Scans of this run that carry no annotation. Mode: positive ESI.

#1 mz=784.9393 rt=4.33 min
1) {208.063, 34}
2) {337.254, 36}
3) {462.268, 82}
4) {463.267, 32}
5) {480.278, 16}
6) {498.289, 28}
7) {516.298, 23}
8) {520.271, 21}
9) {538.281, 100}
10) {539.284, 38}

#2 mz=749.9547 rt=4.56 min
1) {464.282, 100}
2) {465.285, 30}
3) {466.284, 10}
4) {482.291, 12}

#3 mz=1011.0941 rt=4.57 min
1) {464.281, 90}
2) {465.285, 32}
3) {466.283, 9}
4) {482.292, 41}
5) {483.296, 10}
6) {500.303, 11}
7) {504.279, 9}
8) {522.285, 100}
9) {523.287, 31}
10) {524.286, 9}

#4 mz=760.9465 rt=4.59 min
1) {464.282, 100}
2) {465.286, 33}
3) {466.282, 10}
4) {482.293, 14}
5) {486.265, 28}
6) {487.268, 9}
7) {504.274, 32}
8) {505.280, 10}
9) {522.286, 61}
10) {523.287, 20}

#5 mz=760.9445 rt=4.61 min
1) {464.282, 100}
2) {465.285, 30}
3) {466.280, 8}
4) {482.290, 12}
5) {486.264, 26}
6) {504.273, 30}
7) {505.276, 11}
8) {522.285, 58}
9) {523.287, 17}
10) {524.285, 8}

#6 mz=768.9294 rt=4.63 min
1) {339.265, 6}
2) {464.282, 100}
3) {465.290, 27}
4) {466.278, 9}
5) {482.294, 8}
6) {486.262, 9}
7) {502.225, 5}
8) {504.271, 6}
9) {522.284, 23}
10) {523.288, 8}

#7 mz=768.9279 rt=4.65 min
1) {339.271, 7}
2) {464.283, 100}
3) {465.286, 27}
4) {466.284, 11}
5) {482.293, 10}
6) {486.264, 10}
7) {502.225, 7}
8) {504.281, 19}
9) {522.288, 38}
10) {523.291, 10}

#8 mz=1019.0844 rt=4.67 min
1) {464.282, 81}
2) {465.283, 21}
3) {466.287, 7}
4) {482.293, 29}
5) {483.292, 7}
6) {500.297, 12}
7) {504.277, 11}
8) {522.286, 100}
9) {523.290, 29}
10) {524.280, 7}

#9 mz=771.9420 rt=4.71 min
1) {464.282, 100}
2) {465.284, 44}
3) {466.282, 11}
4) {486.267, 34}
5) {502.232, 11}
6) {504.275, 41}
7) {522.287, 90}
8) {523.289, 30}
9) {524.283, 9}
10) {544.268, 11}

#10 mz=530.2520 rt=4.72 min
1) {145.060, 100}
2) {199.073, 26}
3) {211.071, 30}
4) {222.183, 79}
5) {239.143, 35}
6) {263.148, 50}
7) {280.174, 74}
8) {281.172, 25}
9) {298.184, 29}
10) {308.167, 94}

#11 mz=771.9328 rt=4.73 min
1) {464.286, 100}
2) {465.286, 37}
3) {482.295, 13}
4) {486.264, 39}
5) {487.271, 10}
6) {504.275, 42}
7) {505.282, 13}
8) {522.287, 86}
9) {523.279, 23}
10) {524.281, 13}

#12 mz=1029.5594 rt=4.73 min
1) {464.285, 100}
2) {465.288, 27}
3) {482.295, 25}
4) {483.297, 10}
5) {500.305, 11}
6) {522.285, 67}
7) {523.283, 12}
8) {530.255, 55}
9) {531.258, 20}
10) {544.269, 20}

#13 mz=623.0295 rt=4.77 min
1) {331.952, 15}
2) {393.969, 23}
3) {413.977, 16}
4) {415.974, 13}
5) {455.985, 19}
6) {475.995, 27}
7) {477.989, 41}
8) {540.004, 100}
9) {558.018, 36}
10) {623.032, 88}

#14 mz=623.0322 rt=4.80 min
1) {331.953, 15}
2) {393.970, 23}
3) {413.977, 13}
4) {415.972, 16}
5) {455.988, 20}
6) {475.992, 23}
7) {477.990, 43}
8) {540.007, 100}
9) {558.015, 34}
10) {623.032, 88}

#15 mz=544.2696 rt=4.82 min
1) {98.985, 3}
2) {105.064, 2}
3) {126.023, 3}
4) {138.024, 3}
5) {148.007, 5}
6) {443.349, 3}
7) {486.262, 4}
8) {526.250, 4}
9) {542.235, 3}
10) {544.270, 100}

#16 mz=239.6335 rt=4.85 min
1) {105.074, 16}
2) {108.010, 15}
3) {119.089, 19}
4) {126.022, 100}
5) {131.084, 20}
6) {133.100, 29}
7) {157.102, 12}
8) {161.094, 16}
9) {173.099, 14}
10) {199.146, 16}

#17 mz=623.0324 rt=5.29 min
1) {331.952, 14}
2) {393.969, 24}
3) {413.976, 14}
4) {415.971, 15}
5) {455.987, 19}
6) {475.993, 23}
7) {477.990, 44}
8) {540.005, 100}
9) {558.015, 34}
10) {623.032, 89}

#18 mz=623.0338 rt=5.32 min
1) {393.968, 21}
2) {413.975, 18}
3) {415.970, 12}
4) {455.986, 20}
5) {475.995, 22}
6) {477.990, 35}
7) {540.006, 100}
8) {541.006, 12}
9) {558.015, 26}
10) {623.035, 86}

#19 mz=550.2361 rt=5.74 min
1) {105.032, 20}
2) {122.063, 20}
3) {133.104, 5}
4) {146.059, 30}
5) {174.055, 25}
6) {184.054, 7}
7) {238.121, 100}
8) {239.123, 27}
9) {256.137, 11}
10) {505.223, 8}

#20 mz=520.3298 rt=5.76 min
1) {104.103, 18}
2) {105.030, 4}
3) {146.983, 5}
4) {148.006, 13}
5) {184.073, 100}
6) {238.128, 6}
7) {280.095, 8}
8) {313.272, 6}
9) {486.264, 8}

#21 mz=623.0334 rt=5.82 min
1) {331.953, 12}
2) {393.971, 19}
3) {413.980, 14}
4) {415.971, 14}
5) {455.986, 21}
6) {475.992, 22}
7) {477.991, 30}
8) {540.005, 100}
9) {558.016, 32}
10) {623.031, 90}

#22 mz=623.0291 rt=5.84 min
1) {393.968, 24}
2) {413.974, 14}
3) {415.970, 17}
4) {455.985, 19}
5) {475.994, 21}
6) {477.988, 41}
7) {540.007, 100}
8) {541.010, 15}
9) {558.015, 37}
10) {623.034, 96}

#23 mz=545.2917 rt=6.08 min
1) {104.103, 6}
2) {133.096, 5}
3) {142.938, 100}
4) {144.931, 5}
5) {146.980, 8}
6) {184.071, 12}
7) {339.292, 6}
8) {340.291, 4}
9) {485.273, 17}
10) {486.264, 7}

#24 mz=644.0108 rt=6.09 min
1) {140.066, 17}
2) {152.079, 7}
3) {188.094, 25}
4) {220.030, 11}
5) {285.278, 10}
6) {339.287, 12}
7) {340.294, 11}
8) {341.300, 100}
9) {342.303, 21}
10) {545.285, 8}

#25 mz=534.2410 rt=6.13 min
1) {117.070, 10}
2) {126.093, 12}
3) {242.154, 72}
4) {243.159, 11}
5) {264.133, 33}
6) {292.091, 100}
7) {293.096, 32}
8) {296.124, 7}
9) {473.257, 12}
10) {534.246, 7}

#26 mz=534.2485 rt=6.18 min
1) {117.070, 7}
2) {188.066, 13}
3) {238.120, 48}
4) {244.172, 10}
5) {260.103, 13}
6) {292.091, 33}
7) {296.125, 21}
8) {297.126, 12}
9) {298.141, 100}
10) {299.144, 11}

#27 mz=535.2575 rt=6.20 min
1) {117.069, 16}
2) {188.067, 16}
3) {238.120, 41}
4) {244.166, 21}
5) {260.106, 13}
6) {292.095, 41}
7) {293.098, 15}
8) {298.141, 100}
9) {299.142, 22}
10) {535.262, 22}

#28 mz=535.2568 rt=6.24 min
1) {95.088, 23}
2) {184.074, 57}
3) {185.176, 24}
4) {238.122, 43}
5) {292.091, 24}
6) {293.091, 35}
7) {296.128, 57}
8) {298.134, 100}
9) {343.197, 36}
10) {535.249, 23}

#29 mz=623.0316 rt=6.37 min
1) {351.966, 12}
2) {393.967, 25}
3) {413.978, 19}
4) {415.973, 16}
5) {455.990, 22}
6) {475.987, 18}
7) {477.985, 41}
8) {540.005, 98}
9) {558.015, 44}
10) {623.030, 100}

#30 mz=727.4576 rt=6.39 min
1) {134.088, 1}
2) {184.073, 9}
3) {487.277, 1}
4) {542.486, 2}
5) {543.486, 1}
6) {546.342, 1}
7) {666.495, 1}
8) {667.484, 1}
9) {727.459, 100}

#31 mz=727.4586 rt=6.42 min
1) {184.073, 1}
2) {727.459, 100}

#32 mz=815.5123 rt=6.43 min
1) {133.085, 1}
2) {184.073, 3}
3) {247.204, 1}
4) {248.202, 1}
5) {291.235, 1}
6) {487.278, 1}
7) {546.352, 1}
8) {811.562, 1}
9) {815.512, 100}

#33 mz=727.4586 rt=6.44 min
1) {184.072, 2}
2) {205.161, 1}
3) {407.330, 4}
4) {408.335, 1}
5) {453.343, 1}
6) {727.460, 100}

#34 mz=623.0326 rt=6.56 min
1) {393.963, 22}
2) {413.974, 17}
3) {415.969, 14}
4) {455.986, 19}
5) {475.995, 21}
6) {477.992, 40}
7) {540.008, 100}
8) {541.012, 15}
9) {558.013, 32}
10) {623.033, 90}

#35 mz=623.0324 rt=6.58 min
1) {331.954, 15}
2) {393.971, 23}
3) {413.971, 16}
4) {415.971, 16}
5) {455.988, 24}
6) {475.994, 25}
7) {477.986, 39}
8) {540.006, 100}
9) {558.013, 35}
10) {623.030, 81}

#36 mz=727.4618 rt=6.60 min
1) {146.986, 8}
2) {184.074, 66}
3) {407.262, 7}
4) {407.331, 35}
5) {542.491, 33}
6) {543.493, 6}
7) {666.487, 18}
8) {667.497, 6}
9) {725.555, 6}
10) {727.463, 100}

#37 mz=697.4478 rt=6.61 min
1) {121.055, 1}
2) {146.979, 2}
3) {184.028, 2}
4) {184.075, 10}
5) {259.173, 2}
6) {287.143, 1}
7) {350.315, 1}
8) {583.198, 1}
9) {695.467, 2}
10) {697.449, 100}

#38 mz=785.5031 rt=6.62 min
1) {146.984, 7}
2) {184.073, 92}
3) {185.076, 5}
4) {305.250, 4}
5) {666.479, 5}
6) {785.500, 100}

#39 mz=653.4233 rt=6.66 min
1) {129.105, 1}
2) {142.944, 1}
3) {165.094, 1}
4) {184.074, 3}
5) {210.060, 1}
6) {216.098, 1}
7) {290.133, 1}
8) {374.000, 1}
9) {622.024, 1}
10) {653.424, 100}

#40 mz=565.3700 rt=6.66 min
1) {127.041, 1}
2) {171.067, 1}
3) {184.075, 2}
4) {199.096, 2}
5) {201.069, 1}
6) {215.077, 1}
7) {218.067, 1}
8) {287.149, 2}
9) {465.243, 2}
10) {565.370, 100}

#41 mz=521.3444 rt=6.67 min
1) {104.103, 3}
2) {124.999, 3}
3) {127.034, 2}
4) {142.940, 2}
5) {148.002, 3}
6) {184.072, 15}
7) {259.108, 1}
8) {262.102, 1}
9) {381.182, 2}
10) {521.343, 100}

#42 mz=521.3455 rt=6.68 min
1) {104.107, 3}
2) {141.052, 1}
3) {147.997, 1}
4) {171.060, 4}
5) {184.075, 14}
6) {200.100, 1}
7) {215.082, 1}
8) {232.090, 1}
9) {259.074, 1}
10) {521.345, 100}

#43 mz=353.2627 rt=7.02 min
1) {124.997, 14}
2) {184.072, 100}
3) {185.076, 7}
4) {264.269, 61}
5) {265.270, 8}

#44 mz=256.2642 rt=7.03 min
1) {102.093, 13}
2) {135.115, 5}
3) {187.184, 5}
4) {256.260, 100}

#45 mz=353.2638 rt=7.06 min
1) {124.998, 18}
2) {184.039, 9}
3) {184.073, 100}
4) {264.265, 45}
5) {265.271, 9}

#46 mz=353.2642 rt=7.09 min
1) {124.998, 14}
2) {184.072, 100}
3) {185.078, 13}
4) {264.267, 68}
5) {265.274, 13}
6) {353.265, 13}

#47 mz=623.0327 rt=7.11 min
1) {351.957, 14}
2) {393.966, 20}
3) {413.977, 15}
4) {415.970, 14}
5) {455.991, 18}
6) {475.990, 25}
7) {477.988, 41}
8) {540.004, 95}
9) {558.019, 40}
10) {623.032, 100}

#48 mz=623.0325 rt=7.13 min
1) {351.959, 12}
2) {393.967, 22}
3) {413.974, 15}
4) {415.975, 17}
5) {455.989, 22}
6) {475.994, 22}
7) {477.992, 37}
8) {540.008, 100}
9) {558.019, 37}
10) {623.032, 100}

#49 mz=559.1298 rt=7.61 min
1) {158.966, 2}
2) {224.066, 2}
3) {225.044, 6}
4) {227.043, 4}
5) {228.044, 2}
6) {287.012, 4}
7) {301.065, 6}
8) {361.030, 2}
9) {380.168, 3}
10) {559.130, 100}

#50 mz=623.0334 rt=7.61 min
1) {353.951, 9}
2) {393.973, 22}
3) {413.979, 18}
4) {415.972, 16}
5) {455.987, 24}
6) {475.991, 18}
7) {477.990, 40}
8) {540.009, 88}
9) {558.017, 26}
10) {623.032, 100}

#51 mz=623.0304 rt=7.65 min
1) {331.949, 11}
2) {393.969, 27}
3) {413.976, 14}
4) {415.972, 15}
5) {455.989, 17}
6) {475.992, 23}
7) {477.992, 32}
8) {540.007, 100}
9) {558.014, 30}
10) {623.033, 73}

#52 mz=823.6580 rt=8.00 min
1) {146.980, 6}
2) {184.073, 37}
3) {185.070, 10}
4) {423.201, 6}
5) {423.320, 100}
6) {424.326, 39}
7) {441.332, 40}
8) {442.331, 15}
9) {464.334, 7}
10) {763.571, 8}

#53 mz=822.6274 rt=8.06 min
1) {146.978, 13}
2) {184.019, 8}
3) {184.069, 100}
4) {185.080, 9}
5) {206.056, 6}
6) {245.083, 6}
7) {423.309, 10}
8) {425.336, 6}
9) {439.327, 8}
10) {640.571, 6}

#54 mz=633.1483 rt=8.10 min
1) {199.020, 3}
2) {225.045, 3}
3) {264.265, 3}
4) {300.064, 2}
5) {301.054, 3}
6) {355.074, 2}
7) {357.066, 2}
8) {358.070, 2}
9) {361.032, 3}
10) {633.150, 100}

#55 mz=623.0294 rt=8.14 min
1) {393.970, 24}
2) {413.982, 14}
3) {415.973, 21}
4) {455.988, 20}
5) {475.991, 32}
6) {477.986, 47}
7) {540.007, 86}
8) {557.981, 17}
9) {558.019, 23}
10) {623.033, 100}

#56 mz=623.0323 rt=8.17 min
1) {331.942, 20}
2) {351.955, 14}
3) {393.965, 18}
4) {415.966, 21}
5) {455.987, 43}
6) {475.995, 28}
7) {477.991, 57}
8) {540.005, 86}
9) {558.017, 36}
10) {623.040, 100}

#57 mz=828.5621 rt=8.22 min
1) {146.980, 28}
2) {184.072, 100}
3) {185.080, 7}
4) {305.982, 10}
5) {645.488, 33}
6) {646.476, 13}
7) {647.520, 7}
8) {769.398, 7}
9) {769.476, 12}
10) {770.479, 7}

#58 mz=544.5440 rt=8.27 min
1) {108.959, 3}
2) {133.060, 4}
3) {135.003, 10}
4) {178.179, 4}
5) {217.215, 3}
6) {252.876, 4}
7) {309.132, 3}
8) {542.536, 4}
9) {544.540, 100}

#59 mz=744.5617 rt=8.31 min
1) {95.085, 5}
2) {124.994, 7}
3) {184.072, 100}
4) {200.956, 16}
5) {336.927, 7}
6) {601.507, 17}
7) {602.532, 8}
8) {603.530, 15}
9) {604.531, 9}
10) {605.543, 9}

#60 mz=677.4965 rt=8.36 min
1) {184.074, 11}
2) {190.929, 3}
3) {200.952, 14}
4) {320.858, 3}
5) {674.448, 3}
6) {675.478, 3}
7) {677.494, 100}

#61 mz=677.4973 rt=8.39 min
1) {135.078, 2}
2) {184.073, 7}
3) {184.897, 2}
4) {200.951, 8}
5) {220.182, 2}
6) {268.944, 2}
7) {289.093, 2}
8) {310.201, 2}
9) {486.229, 2}
10) {677.495, 100}

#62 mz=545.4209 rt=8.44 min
1) {134.996, 4}
2) {144.032, 2}
3) {184.886, 6}
4) {199.101, 2}
5) {252.873, 4}
6) {293.111, 3}
7) {320.157, 3}
8) {333.157, 2}
9) {354.964, 2}
10) {545.418, 100}

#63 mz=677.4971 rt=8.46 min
1) {155.072, 1}
2) {158.964, 1}
3) {184.064, 1}
4) {200.954, 5}
5) {215.090, 1}
6) {226.930, 1}
7) {591.390, 1}
8) {674.514, 2}
9) {675.503, 2}
10) {677.495, 100}

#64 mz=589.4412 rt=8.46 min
1) {111.032, 2}
2) {184.892, 2}
3) {188.059, 3}
4) {215.092, 2}
5) {218.079, 2}
6) {252.873, 3}
7) {337.122, 2}
8) {363.176, 2}
9) {463.307, 4}
10) {589.443, 100}

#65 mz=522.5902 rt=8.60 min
1) {184.069, 2}
2) {184.887, 5}
3) {268.290, 7}
4) {270.304, 5}
5) {271.316, 2}
6) {296.329, 5}
7) {298.349, 5}
8) {299.351, 2}
9) {506.580, 2}
10) {522.593, 100}

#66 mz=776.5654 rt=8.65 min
1) {146.980, 2}
2) {184.071, 26}
3) {200.952, 2}
4) {216.926, 1}
5) {336.922, 1}
6) {462.267, 1}
7) {496.317, 2}
8) {597.464, 1}
9) {776.565, 100}

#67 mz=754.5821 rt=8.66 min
1) {184.073, 38}
2) {259.243, 19}
3) {276.268, 100}
4) {277.266, 19}
5) {280.263, 51}
6) {281.266, 12}
7) {294.277, 15}
8) {376.319, 20}
9) {538.500, 18}
10) {556.504, 20}

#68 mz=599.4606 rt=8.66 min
1) {200.954, 20}
2) {226.956, 6}
3) {284.267, 6}
4) {311.294, 10}
5) {319.227, 18}
6) {320.230, 7}
7) {340.353, 5}
8) {596.561, 6}
9) {597.390, 6}
10) {599.464, 100}

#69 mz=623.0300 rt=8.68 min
1) {331.953, 24}
2) {393.966, 23}
3) {413.967, 19}
4) {415.973, 20}
5) {455.990, 26}
6) {475.984, 19}
7) {477.986, 33}
8) {540.000, 100}
9) {558.022, 29}
10) {623.035, 100}

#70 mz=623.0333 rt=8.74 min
1) {393.968, 20}
2) {413.978, 29}
3) {415.971, 23}
4) {455.989, 20}
5) {457.985, 16}
6) {475.997, 28}
7) {477.989, 29}
8) {540.005, 100}
9) {558.012, 30}
10) {623.029, 87}

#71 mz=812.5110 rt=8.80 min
1) {146.983, 4}
2) {184.072, 100}
3) {185.075, 7}
4) {200.955, 10}
5) {226.950, 10}
6) {526.253, 5}
7) {528.246, 5}
8) {808.520, 5}
9) {810.495, 4}
10) {812.521, 18}

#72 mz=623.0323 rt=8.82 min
1) {226.951, 18}
2) {343.212, 30}
3) {393.967, 18}
4) {413.975, 25}
5) {415.971, 28}
6) {475.996, 36}
7) {477.983, 41}
8) {540.011, 91}
9) {558.015, 40}
10) {623.029, 100}

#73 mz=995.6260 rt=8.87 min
1) {146.977, 7}
2) {158.959, 5}
3) {200.952, 6}
4) {216.925, 15}
5) {226.946, 18}
6) {352.792, 7}
7) {430.911, 5}
8) {623.465, 10}
9) {624.470, 5}
10) {995.623, 100}

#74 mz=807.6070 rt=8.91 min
1) {146.982, 24}
2) {184.071, 73}
3) {415.294, 100}
4) {416.256, 10}
5) {416.302, 38}
6) {417.306, 12}
7) {433.306, 31}
8) {621.471, 10}
9) {622.498, 11}
10) {804.547, 8}

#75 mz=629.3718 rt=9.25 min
1) {158.965, 12}
2) {200.930, 4}
3) {226.946, 8}
4) {242.978, 3}
5) {317.172, 9}
6) {319.226, 10}
7) {376.224, 5}
8) {626.388, 4}
9) {627.465, 5}
10) {629.370, 100}

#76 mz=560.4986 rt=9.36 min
1) {132.984, 3}
2) {135.001, 3}
3) {158.955, 5}
4) {162.047, 3}
5) {177.017, 3}
6) {177.090, 3}
7) {200.956, 3}
8) {218.919, 3}
9) {226.952, 4}
10) {560.497, 100}

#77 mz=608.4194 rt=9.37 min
1) {135.005, 42}
2) {200.944, 100}
3) {208.887, 21}
4) {226.955, 25}
5) {268.789, 20}
6) {270.970, 32}
7) {553.003, 20}
8) {569.377, 44}
9) {570.385, 45}
10) {605.394, 22}

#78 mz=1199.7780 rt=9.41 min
1) {219.172, 2}
2) {786.379, 1}
3) {1197.768, 5}
4) {1199.770, 100}

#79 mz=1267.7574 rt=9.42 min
1) {1199.567, 6}
2) {1199.781, 100}
3) {1200.527, 4}
4) {1200.794, 58}
5) {1201.784, 21}
6) {1202.736, 6}
7) {1202.803, 8}

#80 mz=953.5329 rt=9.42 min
1) {163.111, 14}
2) {415.170, 27}
3) {563.229, 100}
4) {564.229, 23}
5) {619.284, 40}
6) {620.263, 15}
7) {675.348, 31}
8) {676.353, 24}
9) {731.422, 45}
10) {732.423, 21}

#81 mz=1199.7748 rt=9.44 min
1) {668.822, 1}
2) {1197.714, 2}
3) {1197.817, 2}
4) {1199.776, 100}

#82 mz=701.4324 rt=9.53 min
1) {158.967, 36}
2) {200.956, 9}
3) {226.921, 15}
4) {226.951, 100}
5) {228.147, 10}
6) {294.951, 12}
7) {362.923, 13}
8) {562.522, 13}
9) {645.368, 86}
10) {646.363, 26}

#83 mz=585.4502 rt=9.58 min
1) {132.991, 4}
2) {135.002, 3}
3) {158.961, 7}
4) {176.062, 4}
5) {216.928, 4}
6) {226.952, 5}
7) {529.393, 7}
8) {530.361, 5}
9) {530.401, 3}
10) {585.447, 100}

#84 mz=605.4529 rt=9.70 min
1) {134.996, 7}
2) {161.128, 8}
3) {193.119, 100}
4) {194.113, 11}
5) {200.957, 38}
6) {216.923, 9}
7) {226.952, 7}
8) {237.106, 28}
9) {285.012, 10}
10) {605.447, 15}

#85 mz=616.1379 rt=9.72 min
1) {158.965, 24}
2) {216.921, 24}
3) {226.940, 32}
4) {226.958, 30}
5) {241.094, 23}
6) {299.072, 22}
7) {357.072, 19}
8) {358.059, 15}
9) {613.486, 21}
10) {616.136, 100}

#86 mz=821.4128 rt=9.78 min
1) {685.437, 100}
2) {686.439, 42}
3) {687.441, 12}

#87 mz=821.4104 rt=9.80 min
1) {685.435, 100}
2) {686.436, 51}
3) {687.443, 13}

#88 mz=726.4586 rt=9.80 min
1) {685.433, 100}
2) {686.436, 46}
3) {687.440, 11}

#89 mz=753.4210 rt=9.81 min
1) {226.949, 4}
2) {551.329, 5}
3) {685.432, 100}
4) {686.438, 44}
5) {687.439, 12}

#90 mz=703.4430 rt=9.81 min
1) {158.965, 35}
2) {200.939, 7}
3) {226.952, 100}
4) {227.954, 14}
5) {294.930, 11}
6) {362.929, 12}
7) {495.261, 6}
8) {607.370, 9}
9) {663.434, 8}
10) {701.505, 6}

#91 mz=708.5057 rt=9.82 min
1) {200.951, 21}
2) {439.194, 25}
3) {495.266, 100}
4) {496.269, 29}
5) {551.324, 96}
6) {552.329, 37}
7) {607.395, 64}
8) {608.343, 16}
9) {608.397, 23}
10) {663.450, 36}

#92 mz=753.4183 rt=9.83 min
1) {216.924, 5}
2) {551.322, 5}
3) {685.427, 100}
4) {686.335, 5}
5) {686.440, 51}
6) {687.430, 10}

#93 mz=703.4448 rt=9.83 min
1) {158.961, 28}
2) {226.950, 100}
3) {227.953, 10}
4) {362.928, 14}
5) {362.970, 5}
6) {663.444, 6}
7) {701.537, 7}

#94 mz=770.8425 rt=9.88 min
1) {158.966, 24}
2) {226.951, 100}
3) {227.950, 5}
4) {294.904, 5}
5) {294.928, 9}
6) {362.926, 13}
7) {430.922, 7}
8) {685.405, 4}

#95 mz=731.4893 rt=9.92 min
1) {158.964, 14}
2) {226.947, 33}
3) {294.941, 6}
4) {685.449, 6}
5) {686.341, 12}
6) {686.438, 82}
7) {687.445, 100}
8) {688.444, 21}
9) {689.442, 9}
10) {728.443, 5}

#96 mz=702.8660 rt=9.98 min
1) {158.917, 4}
2) {158.964, 29}
3) {226.882, 5}
4) {226.951, 100}
5) {294.937, 10}
6) {362.927, 5}

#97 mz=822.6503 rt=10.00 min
1) {158.963, 15}
2) {200.954, 13}
3) {216.920, 12}
4) {218.920, 15}
5) {226.951, 41}
6) {362.914, 8}
7) {685.357, 11}
8) {685.440, 54}
9) {686.434, 30}
10) {822.641, 100}

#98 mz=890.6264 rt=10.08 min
1) {158.959, 27}
2) {200.947, 9}
3) {216.927, 12}
4) {226.953, 34}
5) {270.983, 9}
6) {685.431, 11}
7) {822.656, 100}
8) {823.651, 78}
9) {824.619, 11}
10) {825.625, 10}

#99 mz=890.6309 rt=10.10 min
1) {158.960, 12}
2) {164.923, 9}
3) {200.955, 21}
4) {216.914, 16}
5) {226.951, 66}
6) {822.495, 14}
7) {822.573, 33}
8) {822.641, 100}
9) {823.654, 57}
10) {824.645, 19}

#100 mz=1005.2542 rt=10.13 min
1) {135.006, 12}
2) {200.953, 10}
3) {216.924, 16}
4) {226.954, 65}
5) {243.945, 10}
6) {362.916, 18}
7) {430.916, 14}
8) {1003.186, 43}
9) {1003.252, 93}
10) {1005.250, 100}

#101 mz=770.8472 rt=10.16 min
1) {158.963, 16}
2) {162.050, 5}
3) {226.951, 100}
4) {294.940, 6}
5) {362.928, 12}

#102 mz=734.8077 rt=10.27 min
1) {135.005, 6}
2) {158.966, 21}
3) {226.951, 100}
4) {227.954, 6}
5) {270.978, 11}
6) {294.941, 8}
7) {299.124, 6}
8) {337.910, 5}
9) {490.861, 4}
10) {609.488, 5}

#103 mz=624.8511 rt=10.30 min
1) {158.961, 18}
2) {200.953, 11}
3) {216.921, 38}
4) {226.950, 57}
5) {475.985, 12}
6) {539.995, 13}
7) {540.988, 10}
8) {622.030, 100}
9) {622.976, 12}
10) {623.032, 21}

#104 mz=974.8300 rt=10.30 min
1) {158.962, 14}
2) {216.918, 11}
3) {226.952, 100}
4) {294.939, 19}
5) {362.891, 11}
6) {362.927, 37}
7) {363.934, 8}
8) {430.882, 22}
9) {430.917, 36}
10) {498.901, 15}

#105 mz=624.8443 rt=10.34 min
1) {158.959, 25}
2) {200.949, 16}
3) {216.921, 24}
4) {226.953, 35}
5) {395.965, 10}
6) {477.970, 18}
7) {540.001, 12}
8) {621.930, 8}
9) {622.017, 100}
10) {623.035, 19}

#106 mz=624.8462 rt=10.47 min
1) {158.962, 30}
2) {200.946, 12}
3) {216.922, 17}
4) {226.949, 39}
5) {475.991, 17}
6) {540.002, 21}
7) {621.903, 10}
8) {621.952, 9}
9) {622.026, 100}
10) {623.020, 17}

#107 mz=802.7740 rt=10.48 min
1) {135.001, 13}
2) {158.943, 10}
3) {158.964, 24}
4) {200.957, 14}
5) {226.950, 100}
6) {260.936, 10}
7) {270.958, 9}
8) {270.979, 12}
9) {294.937, 14}
10) {362.922, 16}

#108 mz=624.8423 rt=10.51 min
1) {158.964, 20}
2) {200.941, 10}
3) {216.915, 12}
4) {218.908, 7}
5) {226.951, 30}
6) {413.978, 7}
7) {540.000, 18}
8) {557.994, 8}
9) {622.028, 100}
10) {623.034, 10}

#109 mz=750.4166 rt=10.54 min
1) {135.002, 12}
2) {158.962, 10}
3) {226.951, 20}
4) {270.983, 9}
5) {362.927, 6}
6) {709.382, 100}
7) {710.380, 54}
8) {711.372, 53}
9) {712.320, 8}
10) {712.372, 27}

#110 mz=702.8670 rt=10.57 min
1) {158.965, 33}
2) {226.951, 100}
3) {227.957, 7}
4) {294.940, 10}
5) {362.926, 11}

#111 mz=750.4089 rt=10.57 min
1) {216.920, 8}
2) {226.952, 22}
3) {270.966, 13}
4) {616.565, 10}
5) {709.252, 9}
6) {709.381, 100}
7) {710.386, 42}
8) {711.304, 9}
9) {711.375, 46}
10) {712.378, 21}

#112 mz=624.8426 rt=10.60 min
1) {158.962, 17}
2) {216.923, 29}
3) {218.919, 10}
4) {226.953, 40}
5) {286.977, 7}
6) {477.986, 7}
7) {558.018, 10}
8) {621.903, 9}
9) {622.028, 100}
10) {623.037, 18}

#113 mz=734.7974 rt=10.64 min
1) {158.963, 36}
2) {184.068, 13}
3) {200.951, 10}
4) {226.951, 100}
5) {227.954, 12}
6) {294.936, 10}
7) {362.874, 11}
8) {362.918, 12}
9) {430.894, 9}
10) {668.585, 11}

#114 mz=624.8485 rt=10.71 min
1) {135.004, 7}
2) {158.961, 19}
3) {200.955, 8}
4) {216.916, 20}
5) {226.956, 37}
6) {455.951, 7}
7) {477.982, 9}
8) {540.009, 13}
9) {622.028, 100}
10) {623.027, 10}

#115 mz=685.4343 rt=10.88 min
1) {158.969, 10}
2) {162.050, 8}
3) {216.930, 11}
4) {218.919, 11}
5) {226.951, 9}
6) {619.533, 10}
7) {620.535, 8}
8) {683.392, 12}
9) {683.435, 45}
10) {685.437, 100}

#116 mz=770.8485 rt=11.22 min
1) {158.963, 24}
2) {226.951, 100}
3) {294.926, 10}
4) {362.922, 12}

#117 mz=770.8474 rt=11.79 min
1) {158.962, 13}
2) {226.950, 100}
3) {227.954, 5}
4) {228.962, 4}
5) {294.938, 10}
6) {362.922, 17}
7) {430.912, 8}

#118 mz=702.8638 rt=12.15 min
1) {158.964, 26}
2) {226.951, 100}
3) {227.959, 5}
4) {294.897, 4}
5) {294.938, 12}
6) {362.922, 8}

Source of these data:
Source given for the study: animalia
Mass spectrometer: maXis
Preparation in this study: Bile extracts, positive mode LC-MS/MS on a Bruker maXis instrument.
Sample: material: bile; method: positive mode LC-MS/MS, maXis
Dataset: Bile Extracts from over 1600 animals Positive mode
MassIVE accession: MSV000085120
